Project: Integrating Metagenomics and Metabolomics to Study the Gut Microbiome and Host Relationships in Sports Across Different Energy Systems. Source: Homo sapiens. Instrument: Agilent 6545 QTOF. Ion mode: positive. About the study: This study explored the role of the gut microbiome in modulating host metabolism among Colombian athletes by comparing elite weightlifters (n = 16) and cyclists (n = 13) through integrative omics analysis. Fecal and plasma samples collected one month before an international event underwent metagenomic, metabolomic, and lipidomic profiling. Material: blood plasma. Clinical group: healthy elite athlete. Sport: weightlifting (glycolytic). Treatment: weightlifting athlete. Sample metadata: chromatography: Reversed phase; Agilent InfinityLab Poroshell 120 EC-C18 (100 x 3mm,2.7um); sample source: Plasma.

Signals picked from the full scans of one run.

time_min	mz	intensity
17.34	983.389	1.6e3
17.35	279.160	7.3e3
17.35	888.803	6.8e3
17.35	93.033	6.8e3
17.35	948.468	5.8e3
17.35	305.304	5.4e3
17.35	1015.269	4.9e3
17.35	586.453	4.0e3
17.35	569.479	3.9e3
17.35	498.401	3.6e3
17.35	924.350	3.2e3
17.35	664.625	3.0e3
17.35	854.655	2.9e3
17.35	445.370	2.8e3
17.35	879.473	2.2e3
17.35	533.453	2.2e3
17.37	926.285	6.4e3
17.37	561.488	5.8e3
17.37	601.481	5.3e3
17.37	435.348	5.1e3
17.37	71.086	4.4e3
17.37	928.001	2.5e3
17.37	790.690	2.3e3
17.37	796.737	2.0e3
17.37	748.609	1.4e3
17.38	908.508	7.7e3
17.38	757.619	6.6e3
17.38	635.459	4.7e3
17.38	405.373	4.5e3
17.38	333.335	4.0e3
17.38	253.253	3.0e3
17.38	223.064	2.6e3
17.38	393.322	2.5e3
17.38	675.542	2.2e3
17.38	816.641	2.1e3
17.38	299.259	2.0e3
17.38	898.650	1.9e3
17.40	101.060	8.3e3
17.40	393.299	6.9e3
17.40	516.424	6.1e3
17.40	371.317	4.9e3
17.40	279.094	3.1e3
17.40	355.285	2.8e3
17.40	402.359	2.6e3
17.40	704.634	2.4e3
17.40	210.186	2.3e3
17.40	399.250	2.1e3
17.40	844.526	1.5e3
17.42	883.496	5.2e3
17.42	601.528	4.9e3
17.42	111.044	4.3e3
17.42	718.535	4.1e3
17.42	1037.281	3.1e3
17.42	755.607	2.2e3
17.42	675.512	2.0e3
17.42	924.481	2.0e3
17.42	800.529	1.9e3
17.42	951.480	1.6e3
17.43	312.327	6.6e3
17.43	630.480	3.9e3
17.43	591.430	3.2e3
17.43	799.639	2.3e3
17.43	976.494	2.1e3
17.43	119.086	1.9e3
17.43	1057.295	1.8e3
17.45	1014.767	3.8e3
17.45	589.445	3.8e3
17.45	512.416	2.0e3
17.47	974.479	2.3e3
17.47	1054.297	2.1e3
17.47	774.653	2.0e3
17.47	720.554	1.8e3
17.48	798.601	7.1e3
17.48	566.413	6.6e3
17.48	567.418	4.6e3
17.48	909.512	4.4e3
17.48	629.380	3.9e3
17.48	814.574	2.4e3
17.48	1055.298	2.3e3
17.48	720.589	2.0e3
17.48	636.467	1.6e3
17.50	283.264	2.6e3
17.50	600.468	2.3e3
17.50	818.224	2.2e3
17.52	109.101	6.3e3
17.52	121.101	5.8e3
17.52	431.353	5.6e3
17.52	537.396	5.4e3
17.52	57.070	4.2e3
17.52	327.382	3.5e3
17.52	656.513	3.4e3
17.52	111.080	3.3e3
17.52	139.112	3.1e3
17.52	447.346	2.5e3
17.52	942.342	2.4e3
17.52	679.432	2.3e3
17.52	212.237	1.9e3
17.52	844.622	1.6e3
17.53	156.139	8.0e3
17.53	100.076	7.0e3
17.53	296.296	5.9e3
17.53	135.117	5.8e3
17.53	97.101	5.1e3
17.53	515.414	5.0e3
17.53	1000.791	4.9e3
17.53	340.387	4.8e3
17.53	55.055	4.7e3
17.53	889.807	4.4e3
17.53	95.086	4.0e3
17.53	848.772	4.0e3
17.53	149.133	3.9e3
17.53	149.058	3.8e3
17.53	123.117	3.7e3
17.53	111.117	3.5e3
17.53	532.440	3.3e3
17.53	107.086	2.9e3
17.53	822.755	2.8e3
17.53	81.070	2.5e3
17.53	753.566	2.3e3
17.53	699.598	2.2e3
17.53	366.374	2.1e3
17.53	628.501	1.9e3
17.53	778.692	1.9e3
17.53	809.742	1.7e3
17.53	230.248	1.6e3
17.55	628.376	7.4e3
17.55	298.381	2.4e3
17.55	631.487	1.6e3
17.57	398.343	3.6e3
17.57	922.466	2.8e3
17.57	792.674	2.2e3
17.58	823.640	3.3e3
17.58	856.717	2.4e3
17.58	744.708	1.8e3
17.58	802.596	1.7e3
17.58	728.580	1.5e3
17.60	682.636	2.8e3
17.60	728.564	2.5e3
17.60	865.531	2.4e3
17.60	752.670	2.4e3
17.60	854.620	1.8e3
17.60	792.707	1.7e3
17.60	848.607	1.5e3
17.62	102.091	1.6e3
17.63	347.178	6.8e3
17.63	972.466	3.9e3
17.63	754.574	3.7e3
17.63	833.647	3.5e3
17.63	826.562	1.8e3
17.65	807.634	7.1e3
17.65	754.561	3.5e3
17.65	800.612	2.5e3
17.65	801.682	1.8e3
17.65	704.521	1.8e3
17.65	576.471	1.7e3
17.67	920.456	3.7e3
17.67	815.580	1.9e3
17.67	992.747	1.6e3
17.67	458.349	1.4e3
17.68	822.632	6.4e3
17.68	809.728	1.5e3
17.70	973.469	2.9e3
17.70	873.544	2.6e3
17.70	823.601	2.5e3
17.70	865.525	2.4e3
17.70	800.671	2.3e3
17.70	752.657	2.1e3
17.70	826.592	2.1e3
17.70	670.469	2.0e3
17.70	876.569	2.0e3
17.70	710.542	1.8e3
17.70	779.598	1.6e3
17.70	734.611	1.5e3
17.71	748.578	2.8e3
17.71	223.064	2.8e3
17.71	793.052	2.7e3
17.71	846.539	2.0e3
17.71	681.487	2.0e3
17.71	859.604	1.7e3
17.73	416.037	3.9e3
17.73	765.528	2.8e3
17.73	417.036	2.4e3
17.73	835.665	2.3e3
17.73	825.621	2.0e3
17.73	862.634	1.9e3
17.73	876.680	1.4e3
17.75	415.037	8.3e3
17.75	149.045	8.2e3
17.75	822.599	3.6e3
17.75	147.066	3.1e3
17.75	850.561	2.5e3
17.75	221.085	2.4e3
17.75	720.585	2.3e3
17.75	413.268	2.0e3
17.75	578.486	1.9e3
17.75	723.545	1.8e3
17.75	752.611	1.8e3
17.75	712.548	1.7e3
17.76	798.612	6.2e3
17.76	764.556	5.7e3
17.76	391.285	4.3e3
17.76	872.540	4.0e3
17.76	824.651	3.0e3
17.76	753.574	2.7e3
17.76	944.468	2.2e3
17.76	850.667	2.0e3
17.76	753.525	1.9e3
17.76	119.086	1.7e3
17.76	722.591	1.6e3
17.76	764.635	1.6e3
17.78	816.590	7.5e3
17.78	283.049	3.3e3
17.78	816.635	2.8e3
17.78	826.571	2.7e3
17.78	921.459	2.7e3
17.78	728.521	2.6e3
17.78	817.630	2.5e3
17.78	728.586	2.1e3
17.78	844.524	1.9e3
17.78	826.622	1.8e3
17.78	692.564	1.6e3
17.80	799.604	4.2e3
17.80	659.482	4.0e3
17.80	834.653	3.5e3
17.80	814.573	3.0e3
17.80	755.542	2.6e3
17.80	849.554	2.6e3
17.80	799.569	2.5e3
17.80	719.575	2.3e3
17.80	830.619	2.1e3
17.80	627.536	1.6e3
17.81	764.596	3.2e3
17.81	133.086	3.1e3
17.81	820.673	2.4e3
17.81	816.702	2.3e3
17.83	824.557	8.2e3
17.83	312.326	6.5e3
17.83	253.253	4.6e3
17.83	817.593	4.6e3
17.83	836.666	3.1e3
17.83	791.626	2.5e3
17.83	767.656	2.4e3
17.83	848.649	2.3e3
17.83	741.559	2.3e3
17.83	801.622	2.1e3
17.83	765.566	2.1e3
17.83	754.616	1.9e3
17.85	773.624	4.9e3
17.85	341.019	3.6e3
17.85	263.238	3.4e3
17.85	299.258	3.1e3
17.85	824.614	3.1e3
17.85	706.584	2.8e3
17.85	816.649	2.6e3
17.85	716.559	2.2e3
17.85	809.705	2.1e3
17.85	813.742	1.8e3
17.85	719.537	1.6e3
17.86	445.121	8.1e3
17.86	429.088	3.5e3
17.86	789.672	3.2e3
17.86	801.542	2.7e3
17.86	317.269	2.5e3
17.86	770.712	2.3e3
17.86	952.482	2.3e3
17.86	928.482	2.1e3
17.86	801.684	1.8e3
17.86	793.672	1.7e3
17.88	637.470	8.1e3
17.88	747.607	4.6e3
17.88	889.525	3.7e3
17.88	863.505	3.4e3
17.88	840.634	2.6e3
17.88	838.680	1.9e3
17.88	739.502	1.8e3
17.90	702.213	7.1e3
17.90	799.540	6.0e3
17.90	98.972	4.9e3
17.90	59.049	4.9e3
17.90	799.568	3.2e3
17.90	91.940	2.7e3
17.91	861.502	5.9e3
17.91	707.544	4.8e3
17.91	799.034	3.4e3
17.91	800.615	2.7e3
17.91	721.591	2.5e3
17.91	101.958	2.2e3
17.91	114.956	2.1e3
17.91	717.579	2.0e3
17.91	233.175	2.0e3
17.91	901.501	1.9e3
17.91	912.524	1.6e3
17.93	862.502	6.5e3
17.93	888.517	4.7e3
17.93	799.028	3.2e3
17.93	812.035	2.7e3
17.93	117.091	2.4e3
17.93	717.592	1.9e3
17.95	250.863	6.7e3
17.95	98.982	6.5e3
17.95	252.858	5.3e3
17.95	90.933	3.3e3
17.95	93.955	3.2e3
17.95	86.941	2.9e3
17.95	874.498	2.7e3
17.95	1008.426	2.6e3
17.95	103.954	2.6e3
17.95	1010.426	2.5e3
17.95	813.039	2.4e3
17.95	192.857	2.4e3
17.95	326.788	2.2e3
17.95	872.492	2.1e3
17.95	653.429	2.1e3
17.95	733.611	2.0e3
17.95	324.792	1.9e3
17.95	121.028	1.9e3
17.96	506.361	2.8e3
17.96	899.498	2.4e3
17.96	485.358	2.2e3
17.96	1036.437	2.1e3
17.96	148.867	2.0e3
17.96	150.863	2.0e3
17.96	494.715	1.9e3
17.96	718.599	1.8e3
17.96	575.505	1.8e3
17.96	848.555	1.6e3
17.98	773.622	4.0e3
17.98	502.330	3.3e3
17.98	960.422	2.2e3
17.98	891.517	1.8e3
17.98	901.480	1.8e3
17.98	135.117	1.7e3
18.00	84.946	7.5e3
18.00	74.938	3.8e3
18.00	149.876	3.5e3
18.00	1032.427	2.7e3
18.00	361.168	2.5e3
18.00	100.967	2.5e3
18.00	1034.428	2.3e3
18.00	599.505	2.3e3
18.00	493.713	2.1e3
18.00	898.466	1.8e3
18.00	254.856	1.6e3
18.01	87.937	5.4e3
18.01	59.931	5.4e3
18.01	923.494	2.8e3
18.01	79.938	2.7e3
18.01	504.345	2.7e3
18.01	177.112	2.0e3
18.01	194.853	1.9e3
18.01	841.491	1.6e3
18.01	715.574	1.5e3
18.01	83.938	1.4e3
18.03	764.523	2.2e3
18.03	151.871	2.0e3
18.03	526.330	2.0e3
18.03	900.504	1.5e3
18.03	869.522	1.5e3
18.04	102.955	4.9e3
18.04	115.964	3.2e3
18.04	826.545	2.4e3
18.04	811.034	2.4e3
18.04	243.884	1.8e3
18.04	95.951	1.7e3
18.04	820.654	1.5e3
18.04	75.969	1.4e3
18.06	98.971	5.4e3
18.06	924.498	2.1e3
18.06	77.950	1.4e3
18.06	857.494	1.3e3
18.06	782.057	1.3e3
18.08	337.167	3.2e3
18.08	788.712	2.1e3
18.08	629.380	1.8e3
18.08	860.550	1.7e3
18.08	419.317	1.3e3
18.09	118.967	3.7e3
18.09	850.545	2.0e3
18.09	802.543	2.0e3
18.09	339.163	1.8e3
18.09	878.474	1.8e3
18.09	119.087	1.6e3
18.09	916.516	1.3e3
18.09	902.482	1.2e3
18.09	986.428	1.2e3
18.11	627.535	1.7e3
18.11	879.488	1.4e3
18.11	871.500	1.3e3
18.11	903.485	1.2e3
18.11	706.594	1.1e3
18.13	62.929	2.6e3
18.13	868.508	2.0e3
18.13	585.374	2.0e3
18.13	577.484	1.8e3
18.13	842.505	1.6e3
18.13	716.580	1.3e3
18.13	577.519	1.2e3
18.14	864.490	4.1e3
18.14	96.938	3.0e3
18.14	661.530	2.7e3
